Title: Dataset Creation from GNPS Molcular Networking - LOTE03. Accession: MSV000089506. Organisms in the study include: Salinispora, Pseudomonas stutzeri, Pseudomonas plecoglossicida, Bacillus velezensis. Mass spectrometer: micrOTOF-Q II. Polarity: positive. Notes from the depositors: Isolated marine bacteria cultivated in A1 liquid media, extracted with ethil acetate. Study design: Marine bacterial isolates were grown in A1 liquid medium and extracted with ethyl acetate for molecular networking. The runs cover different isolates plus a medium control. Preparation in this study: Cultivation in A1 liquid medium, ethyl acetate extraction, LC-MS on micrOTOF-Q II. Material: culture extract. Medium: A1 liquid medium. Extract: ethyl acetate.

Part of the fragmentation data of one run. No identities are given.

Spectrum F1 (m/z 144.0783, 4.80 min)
80.0993   48 / 90.0219   105 / 97.0030   138 / 98.0062   138 / 102.0404   286 / 103.0503   156 / 108.0283   30 / 112.0178   415 / 113.0264   999 / 115.0555   418 / 117.0501   105 / 126.0278   202 / 129.0873   27 / 144.0768   349

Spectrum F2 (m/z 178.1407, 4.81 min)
92.0442   67 / 93.0510   203 / 94.0597   144 / 97.0714   105 / 104.0376   70 / 106.0629   242 / 107.0661   204 / 108.0783   574 / 109.0729   406 / 110.0793   111 / 120.0799   123 / 121.0741   388 / 122.0813   141 / 133.0727   141 / 134.0853   93 / 135.0906   121 / 137.1033   106 / 178.1369   999

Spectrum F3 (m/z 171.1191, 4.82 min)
96.0728   245 / 98.0921   999 / 99.0059   147 / 99.0960   147 / 100.0750   447 / 111.0239   29 / 111.9140   59 / 112.0176   552 / 113.0263   509 / 113.9564   140 / 114.0346   454 / 117.9193   23 / 126.0298   52 / 126.0924   170 / 128.0445   212 / 139.0412   121 / 152.0575   150

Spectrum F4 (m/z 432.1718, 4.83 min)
123.0770   412 / 124.0779   36 / 285.0801   54 / 292.0981   28 / 302.1100   999 / 303.1052   162 / 304.1062   99 / 312.0871   33 / 358.0989   25 / 414.1635   148 / 415.1703   81 / 416.1646   41 / 430.1883   22 / 432.1748   759

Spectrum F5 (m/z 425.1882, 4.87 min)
106.0748   76 / 107.0445   79 / 135.0366   70 / 150.0314   91 / 170.0685   75 / 194.0643   75 / 253.1428   73 / 278.1046   107 / 287.1001   98 / 295.1258   999 / 298.2030   62 / 329.9911   65 / 366.0919   63 / 386.0697   62 / 388.1303   63 / 406.1330   122 / 407.1813   201 / 411.1038   66

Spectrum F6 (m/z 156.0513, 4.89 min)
96.0045   92 / 97.0034   208 / 98.9930   225 / 99.9602   191 / 101.0117   266 / 112.0165   991 / 113.0332   999 / 114.0290   225 / 140.0283   316

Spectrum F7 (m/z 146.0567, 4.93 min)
91.0535   184 / 92.0559   96 / 100.0820   230 / 103.0462   188 / 112.0102   309 / 113.0209   999 / 114.0348   222 / 116.0535   171 / 126.0497   88 / 128.0458   167 / 144.0422   259

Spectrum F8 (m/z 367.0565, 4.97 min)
96.0488   490 / 99.0641   407 / 100.0683   389 / 107.0769   444 / 123.0483   518 / 253.0702   999 / 264.1237   398 / 267.9901   620 / 269.1341   416 / 271.0833   481 / 277.1189   416 / 278.1464   426 / 289.0823   666 / 294.0883   472 / 324.0688   444 / 342.1179   620 / 347.0823   648 / 349.1676   897

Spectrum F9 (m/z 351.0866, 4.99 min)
100.9483   414 / 122.0850   431 / 137.0464   620 / 186.1594   396 / 261.0486   603 / 262.0440   414 / 267.9928   500 / 272.1305   456 / 288.1015   629 / 300.0829   465 / 329.3062   387 / 330.3308   387 / 331.1586   431 / 331.9996   439 / 332.1680   560 / 333.1294   387 / 334.1084   414 / 349.1674   999

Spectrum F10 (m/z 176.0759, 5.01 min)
92.0470   208 / 93.0565   150 / 94.0570   168 / 95.0590   220 / 100.0741   134 / 103.0547   229 / 104.0537   159 / 108.0787   391 / 109.0705   321 / 112.0172   999 / 113.0256   944 / 114.0289   391 / 118.0449   147 / 120.0829   140 / 121.0834   254 / 132.0622   156 / 133.0758   241 / 135.0946   137

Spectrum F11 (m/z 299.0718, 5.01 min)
97.0264   258 / 100.0753   223 / 103.0453   250 / 105.0634   999 / 106.0609   118 / 107.0425   282 / 110.0724   128 / 110.9718   120 / 116.9818   106 / 122.0959   199 / 252.0554   103 / 254.1073   120 / 269.1568   115 / 270.0843   150 / 271.0957   233 / 282.0263   106 / 283.1388   258 / 297.1381   466

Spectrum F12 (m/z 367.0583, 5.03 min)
105.0594   276 / 108.0132   276 / 120.0425   288 / 253.0659   999 / 266.1020   331 / 270.0931   454 / 271.0792   478 / 276.9744   276 / 286.1081   270 / 287.0766   405 / 290.1029   478 / 294.0888   484 / 323.1389   460 / 332.0520   270 / 348.0986   368 / 350.0898   319 / 355.0603   306 / 365.1484   600

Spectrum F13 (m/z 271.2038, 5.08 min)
91.0446   82 / 95.0768   60 / 96.0058   135 / 99.0209   50 / 100.0724   999 / 101.0822   59 / 102.0945   58 / 105.0673   73 / 106.0872   60 / 110.0551   55 / 117.0589   70 / 119.0731   71 / 120.0348   50 / 124.1012   67 / 127.0500   74 / 134.0742   57 / 169.0774   46 / 252.0890   49

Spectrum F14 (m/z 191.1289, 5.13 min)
81.9354   168 / 102.0391   331 / 103.0538   999 / 105.0315   214 / 105.0827   311 / 106.0376   362 / 107.0713   265 / 111.0753   178 / 113.0591   275 / 114.0867   189 / 117.0519   550 / 118.0619   224 / 121.0680   189 / 128.0653   178 / 130.0630   790 / 132.0664   362 / 146.0376   194 / 172.1079   245

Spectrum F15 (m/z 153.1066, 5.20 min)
91.0528   187 / 92.9257   55 / 94.0566   379 / 95.0535   752 / 97.0765   236 / 106.0684   220 / 107.0582   571 / 108.0740   362 / 109.0661   505 / 110.0755   543 / 115.0478   110 / 119.0542   346 / 122.0755   170 / 123.0975   351 / 124.0828   225 / 135.0891   999 / 136.0939   335

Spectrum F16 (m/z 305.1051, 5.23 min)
87.9721   37 / 100.0712   87 / 107.0726   45 / 121.0395   42 / 123.0781   182 / 124.0941   56 / 182.0993   36 / 260.0874   60 / 272.1097   52 / 277.1088   491 / 278.1073   73 / 286.1144   139 / 287.1108   84 / 288.1031   84 / 289.1736   53 / 300.0537   41 / 303.1539   53 / 305.1062   999

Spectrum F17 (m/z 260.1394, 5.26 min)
91.0478   999 / 94.0568   147 / 99.0509   88 / 102.0374   70 / 103.0500   492 / 104.0497   74 / 105.0661   89 / 107.0538   143 / 114.0911   86 / 115.0516   155 / 118.0616   150 / 120.0838   191 / 123.0674   103 / 130.0577   568 / 158.0776   72 / 175.0818   95 / 203.0772   82 / 242.1229   232

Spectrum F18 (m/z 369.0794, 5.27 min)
95.0457   352 / 104.0582   323 / 106.0599   762 / 119.0857   546 / 126.0441   302 / 137.0539   568 / 255.0776   546 / 257.0735   841 / 272.0919   546 / 273.0998   352 / 286.0074   439 / 289.1190   367 / 296.1045   518 / 297.1115   654 / 298.1216   913 / 314.1318   338 / 325.1483   417 / 367.1574   999

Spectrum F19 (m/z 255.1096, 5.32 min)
94.9503   797 / 95.0726   440 / 97.0209   428 / 102.0853   999 / 103.0587   523 / 105.0599   428 / 106.0412   523 / 107.0511   833 / 115.0466   749 / 117.0643   464 / 123.0947   500 / 131.0686   607 / 138.0867   452 / 143.0652   523 / 144.0871   785 / 154.0754   500 / 252.0938   488 / 253.1786   571

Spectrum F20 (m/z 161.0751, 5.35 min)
89.0156   22 / 90.0345   48 / 91.9336   22 / 92.0430   307 / 93.0440   116 / 103.0336   37 / 116.0541   27 / 118.0630   208 / 119.0594   66 / 120.0430   999 / 121.0470   22 / 130.0639   37

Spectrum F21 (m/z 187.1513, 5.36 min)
91.0581   141 / 93.0585   163 / 95.0466   126 / 97.0115   179 / 97.0965   999 / 99.1080   151 / 100.0984   386 / 102.0879   766 / 107.0836   782 / 108.0827   333 / 116.0441   138 / 117.0585   245 / 124.1113   478 / 125.0891   349 / 126.0896   204 / 130.0781   430 / 135.0817   248 / 152.1082   135

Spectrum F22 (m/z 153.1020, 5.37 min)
94.0577   321 / 107.0562   597 / 110.0886   385 / 119.0714   201 / 120.9743   69 / 121.0722   201 / 122.0888   207 / 123.0896   999 / 127.0835   57 / 134.0616   241 / 135.0894   712

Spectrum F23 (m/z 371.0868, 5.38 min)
91.0441   300 / 101.0457   294 / 107.0870   680 / 120.0411   300 / 132.0370   398 / 147.0068   294 / 159.0548   362 / 257.0913   723 / 271.1377   300 / 292.1057   417 / 298.1211   686 / 309.1067   484 / 326.0911   294 / 344.1107   362 / 344.3127   294 / 353.2777   294 / 369.1800   999 / 369.3366   607

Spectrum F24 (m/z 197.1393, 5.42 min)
91.0538   42 / 93.0590   28 / 95.0475   30 / 97.0668   51 / 98.0516   28 / 100.0715   999 / 103.0475   40 / 105.0643   146 / 106.0655   46 / 108.0631   74 / 112.0665   30 / 115.0503   141 / 123.0910   39 / 133.0674   150 / 134.0677   43 / 135.0872   38 / 138.0866   31 / 169.1509   34

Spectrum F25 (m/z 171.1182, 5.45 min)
91.0490   134 / 93.0642   63 / 95.0827   63 / 96.0771   163 / 97.0604   482 / 98.0882   564 / 99.0984   151 / 101.0267   92 / 102.0388   92 / 105.0637   73 / 110.0731   94 / 113.0461   82 / 114.0855   999 / 115.0457   232 / 115.1109   65 / 116.0946   73 / 126.0644   71 / 140.0173   73

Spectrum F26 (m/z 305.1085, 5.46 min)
107.0485   43 / 110.0747   15 / 111.0193   32 / 118.0912   15 / 122.0675   45 / 123.0762   54 / 138.0420   24 / 259.1319   19 / 260.0771   44 / 261.0968   24 / 277.1109   448 / 278.1136   75 / 279.1088   18 / 287.1401   80 / 288.0992   24 / 289.1680   18 / 290.0904   21 / 305.1086   999

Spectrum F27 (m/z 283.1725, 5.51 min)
91.0428   460 / 98.9781   407 / 100.0168   999 / 103.0786   469 / 105.0621   363 / 106.0637   354 / 112.0576   433 / 117.0686   389 / 125.0960   363 / 130.0484   495 / 137.0755   354 / 168.0724   363 / 255.1121   469 / 265.0592   416 / 265.2892   363 / 266.1555   557 / 267.1186   380 / 281.0885   610

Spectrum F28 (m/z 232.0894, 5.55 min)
89.0330   127 / 90.0281   55 / 92.0428   57 / 95.0182   373 / 96.0027   93 / 102.0286   104 / 104.0202   83 / 114.0309   88 / 116.0479   999 / 117.0456   125 / 120.0445   77 / 129.0415   65 / 130.0414   190 / 134.0601   78 / 146.0237   80 / 162.0549   130 / 187.0538   56 / 214.0654   132

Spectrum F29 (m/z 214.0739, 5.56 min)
91.0518   300 / 94.0572   300 / 95.0544   251 / 96.0778   403 / 97.0588   258 / 102.0256   346 / 103.0477   216 / 105.0501   277 / 106.0773   224 / 107.0460   669 / 114.0876   999 / 115.0468   296 / 116.0516   646 / 119.0525   559 / 120.0408   463 / 123.0461   235 / 134.0545   315 / 146.0573   273

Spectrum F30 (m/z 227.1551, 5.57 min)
90.9462   225 / 91.0515   289 / 94.0249   229 / 102.1036   247 / 104.0462   220 / 105.0714   206 / 107.0462   280 / 109.0628   362 / 112.0352   325 / 113.0023   284 / 120.0822   188 / 122.0960   211 / 125.0686   999 / 126.0289   335 / 127.0370   449 / 128.0439   367 / 131.0568   202 / 156.0368   197

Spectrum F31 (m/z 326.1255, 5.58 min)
91.0515   892 / 94.0589   999 / 96.0582   545 / 97.0648   528 / 100.0712   603 / 104.0504   380 / 109.1107   454 / 117.0298   611 / 122.0572   900 / 179.0616   413 / 236.2008   446 / 280.0736   429 / 282.0466   396 / 283.1669   429 / 307.0948   801 / 308.1266   545 / 309.0909   504 / 324.1367   595

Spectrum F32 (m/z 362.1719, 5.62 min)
91.0489   28 / 100.0640   43 / 107.0453   247 / 116.0522   27 / 118.0720   48 / 136.0769   27 / 144.0430   33 / 158.0701   26 / 232.0983   30 / 261.1223   602 / 262.1254   268 / 263.1270   32 / 333.0546   72 / 344.1606   999 / 345.1704   250 / 346.1682   44 / 360.1526   32 / 362.1681   223

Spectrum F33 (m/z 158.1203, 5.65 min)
91.0485   40 / 93.0647   181 / 94.0641   39 / 95.0795   999 / 96.0843   318 / 97.0412   26 / 113.0163   25 / 113.0886   26 / 126.0254   25 / 135.0851   32 / 142.0980   30

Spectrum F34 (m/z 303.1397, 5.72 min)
98.0552   64 / 104.0469   21 / 107.0426   71 / 108.0616   29 / 115.0508   23 / 119.0570   26 / 123.0777   48 / 136.0709   22 / 261.1225   220 / 262.1217   27 / 267.1087   23 / 268.1158   29 / 285.1227   999 / 286.1240   207 / 287.1356   85 / 301.1239   26

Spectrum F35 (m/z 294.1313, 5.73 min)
92.0416   200 / 95.0697   195 / 100.0746   999 / 102.0910   209 / 105.0632   386 / 107.0546   748 / 115.0546   200 / 120.0369   734 / 133.0749   432 / 135.0868   288 / 147.0575   613 / 149.0347   237 / 197.1401   200 / 275.0959   367 / 276.1189   372 / 277.1069   246 / 278.0863   609 / 292.1219   205

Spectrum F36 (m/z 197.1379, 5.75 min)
91.0461   72 / 94.0417   73 / 96.0460   40 / 97.0438   66 / 98.0542   176 / 100.0713   999 / 103.0454   68 / 109.0731   161 / 122.0256   44 / 124.1067   433 / 125.1152   48 / 135.0811   126 / 136.0820   60 / 137.0657   149 / 141.1340   51 / 152.1026   45 / 154.0763   153 / 169.1356   114

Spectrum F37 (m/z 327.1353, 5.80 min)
91.0462   293 / 107.0469   999 / 108.0705   135 / 114.0423   317 / 118.0583   103 / 122.0614   237 / 136.0706   168 / 137.0655   93 / 255.1090   88 / 282.1339   98 / 290.0869   107 / 295.0999   85 / 299.1397   114 / 300.1344   155 / 308.1420   106 / 309.1419   181 / 310.1015   109 / 325.1450   218

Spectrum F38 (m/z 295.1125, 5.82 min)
91.0481   721 / 98.0513   184 / 100.0724   966 / 102.0822   227 / 103.0495   999 / 104.0557   159 / 107.0476   257 / 109.0761   186 / 112.0236   202 / 116.0467   159 / 117.0579   108 / 118.0608   204 / 120.0562   248 / 130.0679   223 / 137.0569   234 / 231.1106   223 / 277.1099   257 / 279.1249   113

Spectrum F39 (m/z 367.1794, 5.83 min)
95.0686   404 / 100.0754   389 / 106.0784   396 / 109.0879   360 / 110.0501   375 / 118.0561   654 / 134.0598   404 / 136.0786   360 / 156.0822   360 / 285.0677   411 / 287.0686   389 / 301.1276   588 / 320.1583   389 / 332.1002   551 / 347.1324   433 / 348.2117   609 / 349.1320   676 / 365.1962   999

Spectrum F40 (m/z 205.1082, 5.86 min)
91.0486   251 / 102.0869   999 / 103.0523   857 / 104.0558   80 / 105.0631   101 / 106.0625   33 / 109.0962   26 / 114.0391   112 / 117.0557   53 / 118.0613   25 / 120.0786   919 / 121.0825   91 / 130.0643   67 / 131.0564   85 / 132.0773   118

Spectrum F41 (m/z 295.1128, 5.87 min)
91.0481   836 / 98.0594   98 / 100.0740   422 / 103.0512   999 / 104.0531   174 / 106.0765   73 / 107.0565   113 / 112.0280   154 / 120.0783   467 / 124.1212   149 / 128.0502   212 / 130.0617   92 / 137.0688   178 / 142.1186   78 / 143.0984   79 / 231.1145   106 / 277.1765   82 / 279.1197   133

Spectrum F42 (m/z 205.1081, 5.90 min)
91.0473   300 / 92.0551   21 / 93.0621   27 / 102.0873   410 / 103.0510   937 / 104.0557   106 / 105.0675   70 / 114.0398   143 / 115.0508   61 / 117.0528   76 / 118.0629   54 / 120.0781   999 / 121.0841   78 / 130.0690   26 / 131.0520   55 / 132.0769   93 / 148.0754   41

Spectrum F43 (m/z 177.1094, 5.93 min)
89.0345   41 / 92.0465   74 / 93.0460   21 / 95.0817   33 / 104.0429   25 / 105.0874   21 / 116.0427   27 / 120.0435   999 / 144.0399   108 / 157.0566   23 / 159.0886   21 / 162.0544   254

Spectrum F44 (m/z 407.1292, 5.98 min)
91.0489   172 / 103.0584   87 / 110.0598   77 / 119.0353   99 / 120.0713   269 / 134.0742   86 / 144.0698   75 / 150.0603   76 / 162.0472   86 / 327.1206   97 / 355.0966   136 / 372.1566   88 / 373.1307   100 / 388.1309   139 / 390.1442   591 / 391.1367   385 / 405.1601   134 / 407.1324   999

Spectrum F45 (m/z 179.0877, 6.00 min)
92.0433   64 / 116.0471   22 / 120.0424   999 / 121.0442   101 / 144.0438   68 / 162.0568   253 / 163.0596   42

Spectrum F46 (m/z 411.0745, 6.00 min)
116.0528   343 / 120.0475   159 / 120.0901   162 / 153.0594   165 / 274.0193   312 / 275.0138   209 / 276.0246   184 / 282.1218   175 / 348.1270   169 / 367.0689   359 / 368.0592   209 / 375.1148   240 / 391.1345   727 / 392.0600   334 / 392.1474   315 / 393.1028   465 / 408.1541   215 / 409.1699   999

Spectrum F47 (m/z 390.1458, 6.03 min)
104.0508   52 / 105.0639   65 / 117.0549   227 / 120.0435   216 / 124.1082   102 / 130.0592   144 / 132.0803   159 / 143.0683   135 / 274.1098   65 / 314.0995   73 / 331.1136   84 / 355.1072   82 / 371.1794   59 / 372.1460   171 / 373.1238   556 / 374.1245   142 / 388.1769   75 / 390.1434   999

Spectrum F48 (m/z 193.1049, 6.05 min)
91.0430   98 / 93.0474   59 / 103.0514   857 / 104.0457   456 / 105.0715   274 / 106.0659   150 / 107.0479   126 / 113.0390   60 / 116.0476   70 / 117.0550   999 / 118.0574   286 / 120.0620   77 / 128.0406   163 / 130.0623   889 / 132.0805   301 / 134.0945   66 / 136.1017   110 / 176.0788   77

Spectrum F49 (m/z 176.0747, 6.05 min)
79.0508   42 / 90.0426   85 / 92.0410   201 / 102.0402   44 / 103.0570   36 / 104.0225   29 / 105.0632   53 / 113.0202   116 / 114.0157   32 / 116.0559   35 / 117.0620   43 / 119.0398   36 / 120.0410   999 / 122.8300   36 / 130.0672   59 / 134.0504   41 / 144.0415   49 / 162.0518   225

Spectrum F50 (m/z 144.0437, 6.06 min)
98.0221   163 / 99.0070   167 / 112.0156   411 / 113.0265   999 / 114.0033   113 / 115.0451   131 / 118.0544   181 / 126.0435   303

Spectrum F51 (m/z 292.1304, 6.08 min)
92.0478   144 / 94.0550   192 / 98.0552   136 / 103.0483   162 / 107.0499   170 / 120.0412   999 / 121.0467   136 / 122.0338   159 / 129.0660   195 / 144.0906   133 / 162.0581   358 / 258.1080   155 / 273.0535   177 / 274.0177   240 / 274.1037   291 / 275.1201   387 / 276.1251   350 / 290.1149   262

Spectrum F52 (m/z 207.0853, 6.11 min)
81.0317   93 / 90.0345   89 / 91.0406   127 / 92.0496   87 / 93.0784   75 / 98.0577   97 / 103.0499   190 / 104.0183   194 / 105.0650   147 / 106.0732   141 / 115.0644   73 / 116.0475   999 / 120.0474   349 / 121.0429   111 / 136.1155   107 / 144.0438   321 / 162.0599   256 / 188.0420   77

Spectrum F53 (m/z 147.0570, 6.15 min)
74.9036   37 / 92.0442   297 / 93.0390   84 / 102.0329   570 / 104.0445   803 / 105.0476   84 / 119.0624   115 / 120.0398   165 / 130.0378   425 / 147.0541   999

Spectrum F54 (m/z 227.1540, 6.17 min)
86.0555   302 / 91.0468   169 / 93.0499   157 / 96.0381   172 / 98.0449   581 / 105.0430   131 / 113.0680   302 / 114.0602   999 / 115.0498   249 / 116.0443   159 / 117.0502   182 / 121.0578   290 / 124.1007   126 / 125.0755   137 / 136.1137   292 / 137.1099   146 / 153.1344   283 / 169.0516   129

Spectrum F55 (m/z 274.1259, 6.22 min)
91.0466   29 / 96.0451   47 / 102.0401   39 / 103.0518   403 / 104.0503   38 / 106.0681   23 / 107.0534   29 / 115.0515   114 / 123.0816   29 / 129.0641   37 / 130.0636   999 / 131.0677   123 / 138.0459   23 / 140.0522   23 / 255.1084   88 / 256.1370   132 / 257.1532   39 / 272.1260   29

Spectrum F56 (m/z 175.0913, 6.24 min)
91.0489   142 / 95.0740   275 / 99.0126   355 / 102.0375   156 / 103.0462   204 / 104.0471   279 / 105.0686   464 / 112.0171   260 / 113.0262   265 / 114.0349   540 / 115.0416   180 / 117.0529   999 / 118.0576   218 / 121.0626   175 / 132.0889   431 / 134.0920   142 / 141.8881   95 / 160.0869   251

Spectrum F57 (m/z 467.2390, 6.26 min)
97.0706   203 / 98.0561   216 / 105.0604   61 / 106.0659   38 / 115.0677   33 / 117.0559   66 / 120.0412   999 / 121.0416   56 / 122.0668   38 / 130.0604   123 / 132.0784   114 / 158.0522   31 / 175.0926   231 / 234.1208   99 / 270.1160   42 / 274.1131   57 / 275.1237   44 / 465.1887   85

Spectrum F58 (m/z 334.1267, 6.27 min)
95.0740   55 / 105.0293   49 / 112.0370   52 / 113.0325   125 / 115.0499   37 / 119.0448   29 / 120.0689   34 / 122.0574   41 / 130.0630   162 / 132.0752   51 / 142.0606   38 / 270.1225   999 / 271.1248   185 / 288.0420   31 / 293.0934   32 / 319.1357   30 / 332.1181   36 / 334.1262   129

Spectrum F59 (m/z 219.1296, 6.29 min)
98.0530   67 / 100.0718   999 / 102.0335   863 / 103.0405   124 / 104.0480   558 / 105.0386   193 / 114.0375   256 / 115.0352   173 / 117.0550   68 / 120.0480   136 / 130.0443   200 / 131.0587   270 / 132.0629   177 / 133.0585   96 / 134.0472   74 / 142.0869   704 / 145.0919   68 / 149.0771   163

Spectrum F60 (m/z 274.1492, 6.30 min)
96.0393   357 / 103.0502   654 / 107.0604   69 / 109.0565   84 / 110.0533   181 / 111.0503   124 / 115.0512   150 / 118.0551   79 / 120.0637   110 / 128.0499   71 / 130.0634   999 / 131.0719   150 / 138.0499   77 / 255.1140   149 / 256.1404   666 / 257.1838   138 / 258.1537   106 / 272.1164   84

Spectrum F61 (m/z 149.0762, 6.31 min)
102.0294   206 / 104.0410   999 / 105.0160   206 / 106.0424   301 / 131.0380   338

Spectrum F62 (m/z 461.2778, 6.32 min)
98.0508   269 / 102.0348   648 / 103.0060   233 / 105.0271   228 / 114.0344   564 / 115.0843   180 / 120.0436   999 / 121.0946   238 / 131.0563   295 / 132.0450   519 / 142.0878   927 / 149.0698   187 / 219.1158   632 / 264.0762   197 / 265.1876   211 / 266.1186   187 / 441.1331   199 / 459.2283   243

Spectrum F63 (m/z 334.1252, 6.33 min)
105.0340   76 / 107.0449   72 / 110.0578   69 / 113.0326   145 / 115.0788   120 / 120.0420   149 / 130.0642   178 / 132.0720   67 / 141.0565   78 / 144.0811   76 / 266.0917   209 / 268.1108   72 / 270.1255   999 / 271.1228   366 / 315.0946   94 / 316.1271   70 / 318.1285   95 / 332.1119   74

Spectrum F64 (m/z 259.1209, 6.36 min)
93.0593   52 / 102.0641   42 / 103.0519   109 / 105.0553   92 / 107.0463   92 / 119.0729   39 / 120.0426   140 / 121.0651   39 / 122.0704   837 / 123.0707   161 / 124.0678   45 / 128.0435   51 / 129.0421   43 / 130.0662   297 / 132.0581   76 / 149.0133   48 / 257.1270   81 / 259.1218   999

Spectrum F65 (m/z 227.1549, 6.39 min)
86.0539   371 / 93.0477   127 / 94.0585   266 / 95.0629   205 / 96.0470   129 / 97.0369   122 / 98.0426   326 / 110.0841   140 / 113.0633   128 / 114.0714   999 / 115.0796   208 / 124.1079   212 / 125.0701   178 / 126.0444   131 / 136.1107   309 / 143.0803   128 / 153.1398   403 / 181.1337   177

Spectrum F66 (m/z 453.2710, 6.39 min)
86.0545   75 / 96.0407   48 / 111.0884   120 / 114.0814   999 / 115.0850   71 / 124.1093   475 / 125.0724   91 / 126.0528   47 / 126.1236   96 / 136.1116   454 / 137.1163   54 / 143.0812   98 / 153.1397   482 / 154.1303   70 / 170.0693   46 / 181.1378   96 / 227.1539   310 / 228.1471   85

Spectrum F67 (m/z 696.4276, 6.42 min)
153.1389   76 / 181.1385   102 / 227.1543   157 / 228.1530   22 / 453.2715   999 / 454.2736   346 / 455.2762   49

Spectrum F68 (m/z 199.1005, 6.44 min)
91.0481   763 / 93.0676   275 / 95.0779   600 / 100.0713   887 / 102.0399   149 / 103.0475   386 / 117.0606   333 / 119.0797   999 / 123.0775   223 / 126.0486   368 / 127.0511   993 / 128.0480   495 / 129.0568   319 / 137.0964   500 / 145.0631   198 / 154.0620   341 / 155.0656   562 / 181.0766   607

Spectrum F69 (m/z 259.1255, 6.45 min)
95.0552   98 / 105.0290   82 / 107.0565   55 / 109.0705   48 / 110.0669   58 / 115.0445   148 / 116.0596   126 / 117.0511   72 / 119.0453   48 / 121.0688   65 / 122.0689   999 / 123.0706   99 / 128.0622   141 / 130.0608   157 / 132.0460   135 / 133.0489   52 / 219.1962   74 / 257.1455   87

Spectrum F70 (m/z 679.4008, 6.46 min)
227.1298   122 / 267.0733   120 / 281.0838   137 / 314.1059   141 / 356.0895   118 / 388.1216   125 / 409.1002   102 / 420.0876   120 / 435.0995   146 / 451.0319   134 / 451.1689   210 / 452.1390   155 / 453.2630   999 / 454.1782   268 / 455.0692   125 / 455.1879   115 / 456.1426   95 / 660.2016   107

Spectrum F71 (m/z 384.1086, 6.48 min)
104.0160   245 / 105.0306   61 / 118.0268   116 / 120.0388   54 / 130.0611   74 / 252.0845   97 / 270.0759   999 / 271.0862   200 / 292.1140   71 / 322.1105   118 / 340.1105   88 / 364.1366   554 / 365.1369   204 / 366.1212   121 / 367.1905   52 / 368.1709   156 / 382.1349   122 / 384.1133   538

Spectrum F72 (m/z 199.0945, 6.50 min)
95.0777   129 / 100.0707   306 / 103.0500   182 / 109.0942   140 / 117.0577   110 / 119.0775   220 / 121.0791   117 / 126.0454   333 / 127.0531   811 / 128.0490   999 / 129.0415   209 / 130.0570   100 / 137.1006   132 / 146.0635   166 / 153.0578   218 / 154.0672   553 / 155.0628   714 / 181.0791   510

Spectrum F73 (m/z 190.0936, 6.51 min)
99.0368   169 / 100.0717   210 / 102.0339   145 / 102.0837   215 / 102.9880   132 / 103.0498   999 / 105.0616   182 / 106.0483   376 / 115.0504   941 / 116.0565   145 / 117.0559   508 / 125.0758   153 / 128.0428   165 / 129.0682   120 / 130.0636   611 / 131.0679   149 / 134.0845   124 / 146.0751   128

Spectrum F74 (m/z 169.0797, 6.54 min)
89.0322   56 / 113.0329   34 / 114.0406   31 / 115.0518   999 / 116.0548   141 / 117.0553   34 / 140.0507   25 / 141.0550   34 / 142.0573   26
